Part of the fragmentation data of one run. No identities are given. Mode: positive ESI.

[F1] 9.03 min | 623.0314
(158.942 9); (216.903 4); (226.936 7); (289.927 6); (309.940 6); (329.946 4); (331.942 10); (351.949 7); (353.945 6); (373.958 4); (393.964 21); (413.971 14); (415.966 12); (455.982 24); (457.974 5); (475.991 18); (477.987 40); (478.989 5); (540.004 100); (541.008 7); (558.014 28); (623.032 91)

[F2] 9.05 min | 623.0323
(287.935 5); (289.932 7); (291.925 5); (309.942 6); (311.936 6); (329.946 8); (331.941 9); (351.947 12); (371.961 5); (393.964 23); (413.969 13); (415.967 17); (455.982 17); (457.985 8); (475.988 27); (477.986 33); (540.004 100); (541.009 10); (558.017 34); (559.022 5); (623.033 93)

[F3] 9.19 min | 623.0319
(226.935 4); (289.931 8); (311.937 5); (331.945 11); (351.949 8); (353.945 5); (373.958 6); (393.966 21); (395.958 5); (413.971 14); (415.967 12); (455.983 20); (457.977 6); (475.987 25); (477.985 31); (478.977 4); (540.003 98); (541.006 9); (558.015 35); (623.032 100)

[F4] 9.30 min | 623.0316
(167.981 4); (269.924 6); (287.935 5); (289.930 5); (291.927 5); (331.944 12); (333.937 4); (351.952 9); (353.947 5); (393.963 22); (395.959 5); (413.969 16); (415.967 13); (455.984 20); (457.976 4); (475.990 24); (477.985 40); (478.989 4); (540.004 100); (541.005 8); (558.015 33); (623.031 75)

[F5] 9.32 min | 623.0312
(204.957 4); (289.930 7); (291.926 5); (292.912 4); (331.944 15); (333.939 5); (349.958 4); (351.952 11); (353.942 5); (373.955 6); (393.964 25); (395.961 5); (413.971 14); (415.965 13); (455.982 21); (457.977 7); (475.989 29); (477.985 40); (540.004 100); (541.007 9); (558.014 31); (623.031 78)

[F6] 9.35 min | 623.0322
(269.925 5); (289.930 8); (290.915 4); (291.928 5); (329.947 4); (331.944 11); (333.940 4); (351.951 9); (352.937 4); (353.948 5); (373.956 5); (393.964 25); (413.971 16); (415.967 16); (455.982 21); (457.979 7); (475.992 23); (477.986 39); (540.004 100); (541.006 9); (558.014 34); (623.031 85)

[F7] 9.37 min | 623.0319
(269.926 5); (287.935 5); (289.931 8); (290.917 4); (291.927 5); (329.947 5); (331.944 13); (333.940 4); (351.951 9); (373.956 4); (393.964 24); (395.960 5); (413.971 16); (415.966 15); (455.983 23); (457.977 6); (475.990 24); (477.985 39); (540.004 100); (541.006 10); (558.015 32); (623.031 89)

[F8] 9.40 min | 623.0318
(287.935 5); (289.932 7); (290.914 5); (311.936 5); (329.949 6); (331.945 12); (351.950 10); (353.946 7); (373.956 6); (393.963 24); (395.961 4); (413.971 16); (415.967 15); (455.983 21); (457.979 7); (475.990 22); (477.984 43); (478.983 5); (540.003 100); (541.007 10); (558.014 33); (623.031 88)

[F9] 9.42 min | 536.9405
(70.029 17); (84.049 11); (115.058 7); (120.054 18); (129.076 20); (136.050 16); (166.064 9); (169.112 24); (181.077 15); (197.110 8); (215.102 6); (217.116 12); (226.139 13); (240.119 17); (245.115 11); (254.141 6); (263.124 100); (264.127 16); (326.160 9); (371.167 9); (371.198 9); (389.179 9)

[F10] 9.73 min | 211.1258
(70.030 44); (86.064 25); (98.029 79); (111.999 13); (114.063 34); (116.985 11); (122.997 25); (130.973 14); (132.982 10); (134.998 26); (138.102 100); (139.105 9); (148.989 17); (153.043 23); (154.051 82); (155.054 9); (155.131 9); (164.962 12); (183.129 40); (194.097 11); (197.108 13); (211.125 95)

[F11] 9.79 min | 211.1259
(70.030 63); (72.010 12); (86.065 24); (98.029 66); (104.983 12); (110.031 8); (111.999 11); (114.063 45); (116.986 15); (122.996 33); (134.998 17); (138.102 48); (146.949 8); (149.016 8); (153.043 11); (154.050 96); (155.131 16); (161.014 8); (164.962 13); (183.128 46); (194.099 9); (211.126 100)

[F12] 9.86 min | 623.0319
(125.964 4); (269.921 4); (289.931 7); (290.916 5); (291.926 4); (331.943 15); (333.940 5); (351.950 8); (353.946 5); (393.964 23); (395.958 5); (413.970 16); (415.965 14); (455.983 21); (457.980 7); (475.990 22); (477.985 39); (478.986 5); (540.004 100); (541.007 9); (558.015 35); (623.031 89)

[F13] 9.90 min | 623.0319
(125.965 4); (269.923 5); (289.931 7); (290.916 4); (291.927 4); (331.944 10); (351.951 8); (353.948 4); (373.957 5); (393.964 21); (395.959 4); (413.970 15); (415.966 15); (455.983 19); (457.979 6); (475.989 21); (477.985 39); (540.004 100); (541.006 9); (558.015 33); (623.032 85)

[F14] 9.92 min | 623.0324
(125.965 4); (269.923 4); (287.936 4); (289.931 7); (290.916 4); (329.948 4); (331.944 12); (351.952 7); (353.947 5); (373.958 4); (393.964 23); (395.959 5); (413.971 16); (415.966 14); (455.983 21); (457.978 7); (475.990 23); (477.985 39); (540.005 100); (541.008 10); (558.016 30); (623.032 88)

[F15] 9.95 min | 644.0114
(129.077 6); (155.059 6); (171.057 4); (211.128 5); (241.003 4); (329.181 5); (593.858 4); (622.019 10); (644.011 100)

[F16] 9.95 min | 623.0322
(125.965 4); (269.923 4); (287.936 4); (289.929 6); (331.944 11); (351.951 9); (353.947 5); (393.963 21); (413.970 13); (415.967 13); (455.982 19); (457.977 6); (475.990 24); (477.985 37); (478.985 4); (540.004 100); (541.006 11); (558.016 31); (623.032 95)

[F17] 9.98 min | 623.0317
(287.936 4); (289.930 6); (290.915 5); (291.927 4); (329.949 4); (331.944 10); (333.940 4); (351.951 10); (353.947 5); (373.956 4); (393.964 22); (395.959 4); (413.971 13); (415.967 14); (455.982 20); (457.979 6); (475.989 20); (477.985 36); (540.003 100); (541.007 9); (558.014 31); (623.032 89)

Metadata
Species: Staphylococcus sp.
Instrument: impact HD
Medium: TSB
Extract: SPE HLB, 100% MeOH elution
Material: culture extract of skin isolate
Setting: human skin isolate
Dataset: Human Skin Microbiome Isolates
